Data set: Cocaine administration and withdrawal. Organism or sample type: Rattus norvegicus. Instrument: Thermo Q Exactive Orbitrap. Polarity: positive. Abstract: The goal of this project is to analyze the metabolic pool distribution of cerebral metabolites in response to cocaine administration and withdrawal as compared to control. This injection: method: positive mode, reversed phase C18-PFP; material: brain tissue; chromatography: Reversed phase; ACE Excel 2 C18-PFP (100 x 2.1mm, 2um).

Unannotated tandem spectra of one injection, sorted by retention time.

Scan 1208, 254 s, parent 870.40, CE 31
538.38   21; 575.44   17; 582.10   17; 582.92   13; 622.79   18; 716.87   27; 740.26   37; 766.60   32; 770.17   15; 775.41   16; 795.02   23; 796.45   14; 801.61   15; 813.40   20; 818.04   34; 825.56   16; 829.79   18; 836.63   14; 838.72   13; 840.95   15; 842.65   30; 851.18   17; 852.23   24; 853.39   31; 854.62   30; 855.41   16; 856.68   100; 857.58   17

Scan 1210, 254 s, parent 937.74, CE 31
523.64   21; 591.95   36; 609.48   28; 611.41   31; 612.40   20; 620.75   23; 709.25   21; 762.31   33; 777.56   47; 787.38   35; 790.81   30; 805.00   42; 805.67   30; 806.38   43; 821.64   25; 839.65   45; 849.60   24; 880.82   27; 892.70   54; 894.16   61; 900.75   40; 909.38   53; 914.64   23; 915.68   31; 916.91   23; 918.39   100; 919.54   58; 928.32   45

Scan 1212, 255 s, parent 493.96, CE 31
482.32   100

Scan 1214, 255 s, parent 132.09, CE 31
86.12   100

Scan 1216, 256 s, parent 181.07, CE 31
133.16   61; 134.12   100; 135.12   21; 149.01   43; 163.07   7

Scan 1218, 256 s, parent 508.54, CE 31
497.03   100

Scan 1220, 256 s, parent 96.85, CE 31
55.16   86; 69.14   82; 79.17   100

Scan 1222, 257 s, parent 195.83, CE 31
134.12   5; 163.30   24; 163.97   100; 177.05   11; 178.10   12; 179.03   5

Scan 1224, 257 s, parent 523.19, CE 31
335.17   5; 502.69   5; 511.72   100

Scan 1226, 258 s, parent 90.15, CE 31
60.23   5; 61.35   25; 62.10   38; 72.07   100; 73.09   4

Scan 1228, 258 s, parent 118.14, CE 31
72.10   100

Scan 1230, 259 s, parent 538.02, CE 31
229.68   4; 251.66   4; 305.90   5; 320.57   6; 517.38   4; 526.41   100

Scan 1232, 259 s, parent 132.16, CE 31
86.10   100

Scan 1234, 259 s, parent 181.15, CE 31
95.12   13; 107.10   15; 121.14   8; 123.20   7; 132.29   5; 133.16   57; 134.15   99; 135.14   100; 136.18   6; 137.14   4; 139.10   12; 145.14   15; 149.08   47; 163.09   73; 164.13   4

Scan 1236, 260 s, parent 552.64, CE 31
221.16   5; 229.76   5; 251.53   6; 273.59   7; 295.61   5; 305.90   6; 320.55   5; 335.14   6; 349.78   4; 364.34   6; 517.40   6; 532.05   6; 541.04   100

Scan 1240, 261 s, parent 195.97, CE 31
163.23   16; 163.94   100; 177.05   7; 178.05   11; 179.15   5

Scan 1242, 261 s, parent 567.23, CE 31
221.06   7; 229.59   5; 251.65   9; 273.59   8; 291.17   5; 295.49   6; 300.12   5; 305.80   7; 317.57   5; 320.46   10; 335.12   7; 349.75   6; 364.50   6; 379.10   4; 526.29   5; 532.08   8; 546.81   11; 555.70   100

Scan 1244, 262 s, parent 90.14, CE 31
56.93   6; 61.19   27; 62.02   53; 72.04   100; 73.09   6; 90.25   4

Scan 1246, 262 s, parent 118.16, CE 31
72.07   100

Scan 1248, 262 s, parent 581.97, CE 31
221.00   11; 229.65   8; 243.18   5; 251.72   10; 265.18   6; 270.89   5; 273.62   10; 291.27   9; 295.64   7; 300.09   4; 305.92   6; 320.45   12; 335.21   8; 349.69   5; 364.55   10; 379.03   5; 540.89   5; 546.83   8; 561.53   10; 570.43   100

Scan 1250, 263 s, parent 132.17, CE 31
86.14   100

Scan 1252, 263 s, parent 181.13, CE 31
132.31   4; 133.14   61; 134.14   100; 135.10   25; 148.95   25; 163.09   9

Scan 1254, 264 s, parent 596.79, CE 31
199.23   5; 207.72   5; 221.09   11; 229.64   8; 243.17   8; 251.64   10; 265.06   5; 273.66   9; 291.18   6; 295.59   8; 300.13   5; 305.86   9; 317.65   6; 320.50   10; 329.62   4; 335.10   11; 344.08   4; 349.82   9; 364.48   8; 378.99   5; 393.80   5; 546.67   7; 555.48   8; 561.38   12; 576.20   10; 585.12   100

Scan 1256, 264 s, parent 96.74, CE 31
55.08   73; 67.14   9; 68.19   6; 69.15   100; 79.12   87

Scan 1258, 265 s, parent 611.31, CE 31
199.18   7; 207.46   10; 221.14   23; 229.70   18; 243.03   7; 251.56   16; 265.05   8; 273.54   15; 285.51   12; 291.35   14; 295.56   13; 300.10   8; 305.99   10; 317.80   8; 320.46   15; 329.61   8; 335.18   13; 339.54   8; 349.78   13; 355.03   11; 364.45   13; 379.17   7; 555.52   10; 570.27   12; 575.96   16; 584.69   8; 590.92   20; 599.73   100

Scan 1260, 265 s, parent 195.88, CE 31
151.14   4; 163.28   18; 163.99   100; 177.06   12; 178.06   14

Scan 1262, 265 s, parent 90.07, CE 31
57.11   7; 60.57   7; 61.19   26; 62.04   42; 72.09   100; 73.16   5

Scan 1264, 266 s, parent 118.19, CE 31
72.10   100

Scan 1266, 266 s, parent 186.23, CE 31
83.09   5; 109.53   7; 110.18   100; 111.15   12; 123.05   6; 125.15   5; 126.06   7; 131.21   5; 138.12   6; 139.10   20; 140.27   9; 141.08   12; 142.17   6; 143.02   12; 145.17   6; 149.20   10; 151.08   6; 153.05   11; 153.99   19; 155.00   14; 157.01   24; 158.08   39; 159.21   11; 167.06   87; 168.09   38; 169.01   56; 170.07   16; 186.17   10

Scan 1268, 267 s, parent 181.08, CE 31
133.15   60; 134.16   100; 135.11   22; 149.04   32; 163.12   8

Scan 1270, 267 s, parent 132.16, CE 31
86.14   100

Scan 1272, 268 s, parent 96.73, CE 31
55.15   100; 67.05   5; 68.07   5; 69.12   85; 79.01   39

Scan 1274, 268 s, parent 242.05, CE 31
225.06   100

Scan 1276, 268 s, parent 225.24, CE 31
119.12   6; 133.12   100; 134.21   7; 161.12   41; 165.16   10; 174.13   14; 192.09   5; 207.11   46; 208.12   5

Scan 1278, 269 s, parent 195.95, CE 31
105.17   4; 151.08   43; 152.12   5; 163.26   25; 163.98   100; 167.15   6; 177.06   9; 178.03   12

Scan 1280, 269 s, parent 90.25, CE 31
58.14   11; 60.69   14; 61.97   65; 72.03   100; 73.14   7

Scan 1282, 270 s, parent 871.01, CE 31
415.28   21; 490.67   24; 632.58   21; 657.40   21; 699.43   31; 712.54   39; 713.56   24; 723.68   50; 757.26   47; 758.29   70; 759.49   20; 774.42   22; 799.68   27; 808.06   23; 812.19   72; 824.44   33; 828.59   32; 835.72   47; 841.50   30; 843.38   90; 844.90   32; 849.66   47; 851.28   66; 852.27   65; 853.82   100; 855.73   53; 857.73   34; 862.88   89

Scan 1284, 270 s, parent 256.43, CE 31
129.11   17; 130.29   28; 135.06   12; 187.36   8; 193.18   9; 194.10   11; 195.17   11; 199.13   23; 207.23   8; 209.04   11; 210.11   26; 211.07   19; 211.99   13; 213.09   38; 223.93   35; 224.99   46; 225.92   12; 227.05   50; 228.20   8; 228.87   12; 237.06   43; 238.09   45; 239.20   100; 242.96   19; 245.20   9; 247.11   17; 248.20   10; 256.23   16

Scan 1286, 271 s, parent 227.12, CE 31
119.12   6; 120.16   6; 133.18   80; 134.16   100; 135.13   6; 161.13   27; 162.14   53; 163.18   5; 166.09   12; 167.15   6; 174.13   11; 175.16   28; 180.13   4; 190.07   9; 191.11   5; 208.06   72; 209.11   47

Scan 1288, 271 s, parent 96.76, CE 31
55.13   71; 67.13   9; 69.07   100; 79.18   26

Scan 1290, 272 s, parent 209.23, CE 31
133.26   7; 134.14   100; 135.09   17

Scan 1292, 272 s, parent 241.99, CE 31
225.07   100

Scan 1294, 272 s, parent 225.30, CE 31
119.09   6; 133.17   100; 134.21   6; 161.14   41; 165.06   13; 174.13   22; 179.00   5; 189.07   6; 207.12   57; 208.12   5

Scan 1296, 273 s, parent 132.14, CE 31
86.13   100

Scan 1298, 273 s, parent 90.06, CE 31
57.14   12; 58.19   7; 61.42   31; 62.17   37; 71.16   5; 72.06   100

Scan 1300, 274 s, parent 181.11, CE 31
133.14   57; 134.17   100; 135.10   23; 149.08   31; 162.03   4; 163.07   7

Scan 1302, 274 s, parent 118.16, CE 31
72.11   100

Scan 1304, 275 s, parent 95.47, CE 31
62.81   18; 67.06   100; 68.06   47

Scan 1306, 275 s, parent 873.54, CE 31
588.09   15; 643.69   16; 668.58   14; 688.97   28; 716.44   16; 740.29   29; 741.54   33; 746.79   19; 757.28   29; 759.22   24; 780.19   14; 784.46   16; 790.25   14; 799.89   27; 827.33   17; 834.72   35; 836.62   29; 839.63   37; 841.10   21; 844.22   100; 849.39   21; 853.66   29; 854.44   34; 855.36   65; 856.52   46; 858.88   19; 861.72   29; 862.73   16

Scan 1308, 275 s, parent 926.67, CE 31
388.80   28; 566.37   39; 734.54   23; 757.14   31; 768.07   24; 784.61   39; 797.64   27; 807.59   34; 812.70   28; 822.70   23; 841.58   69; 849.46   78; 851.42   23; 861.56   26; 872.57   23; 880.45   24; 882.62   100; 883.48   44; 895.88   53; 897.83   33; 898.74   23; 901.84   29; 905.68   81; 907.41   77; 908.19   55; 909.05   28; 916.13   23; 916.75   35

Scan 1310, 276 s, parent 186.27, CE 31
97.16   5; 109.42   8; 110.19   100; 111.20   13; 113.10   6; 120.03   5; 123.05   11; 125.26   5; 126.18   11; 129.15   5; 138.05   5; 139.12   12; 140.12   17; 140.98   14; 143.00   12; 149.21   9; 150.43   5; 151.15   7; 153.31   17; 154.01   25; 155.09   12; 157.16   21; 158.10   14; 159.13   9; 167.05   90; 168.24   49; 169.09   79; 170.09   20
